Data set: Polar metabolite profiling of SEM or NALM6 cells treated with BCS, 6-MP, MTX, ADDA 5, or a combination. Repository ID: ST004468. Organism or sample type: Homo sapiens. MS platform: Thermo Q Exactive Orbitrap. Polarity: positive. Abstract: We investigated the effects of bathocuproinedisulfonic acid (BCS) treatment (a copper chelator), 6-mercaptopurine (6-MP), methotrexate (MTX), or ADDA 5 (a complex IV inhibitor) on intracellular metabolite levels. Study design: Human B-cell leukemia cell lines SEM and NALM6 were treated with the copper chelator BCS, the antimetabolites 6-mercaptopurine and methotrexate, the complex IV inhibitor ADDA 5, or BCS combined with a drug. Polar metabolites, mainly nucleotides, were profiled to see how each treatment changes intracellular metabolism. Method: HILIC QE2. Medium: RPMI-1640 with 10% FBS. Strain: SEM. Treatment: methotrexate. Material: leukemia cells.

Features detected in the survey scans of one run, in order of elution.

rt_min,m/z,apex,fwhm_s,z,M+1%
4.43,155.093,8.3e5,6,-,-
4.43,337.031,7.9e5,33,1,17
4.43,74.096,7.5e5,13,-,-
4.43,128.082,5.7e5,10,-,-
4.43,170.092,5.2e5,6,-,-
4.43,131.082,4.7e5,9,-,-
4.43,168.077,3.9e5,12,-,-
4.43,413.994,3.7e5,12,-,-
4.43,294.054,3.5e5,14,-,-
4.43,232.119,3.4e5,16,-,-
4.43,195.124,3.3e5,6,-,-
4.43,145.097,3.2e5,12,-,-
4.43,129.102,3.1e5,12,-,-
4.43,207.124,3.1e5,7,-,-
4.43,229.119,2.9e5,9,-,-
4.43,259.129,2.9e5,83,-,-
4.43,419.964,2.8e5,36,-,-
4.43,218.139,2.8e5,29,-,-
4.43,139.123,2.7e5,12,-,-
4.43,180.113,2.6e5,10,-,-
4.43,385.069,2.5e5,46,-,-
4.43,234.097,2.5e5,51,-,-
4.43,156.113,2.4e5,20,-,-
4.43,200.103,2.3e5,22,-,-
4.43,101.107,2.3e5,9,-,-
4.43,144.113,2.2e5,9,-,-
4.43,141.102,2.2e5,7,-,-
4.43,167.154,2.2e5,13,-,-
4.43,126.074,2.2e5,26,-,-
4.43,152.118,2.2e5,33,-,-
4.43,216.124,2.1e5,29,-,-
4.43,139.061,2.0e5,25,-,-
4.43,221.122,2.0e5,55,-,-
4.43,172.072,1.9e5,19,-,-
4.43,152.090,1.8e5,13,-,-
4.43,125.107,1.7e5,9,-,-
4.43,266.023,1.6e5,10,-,-
4.43,272.999,1.5e5,12,-,-
4.43,151.062,1.5e5,22,-,-
4.46,319.020,5.3e5,27,-,-
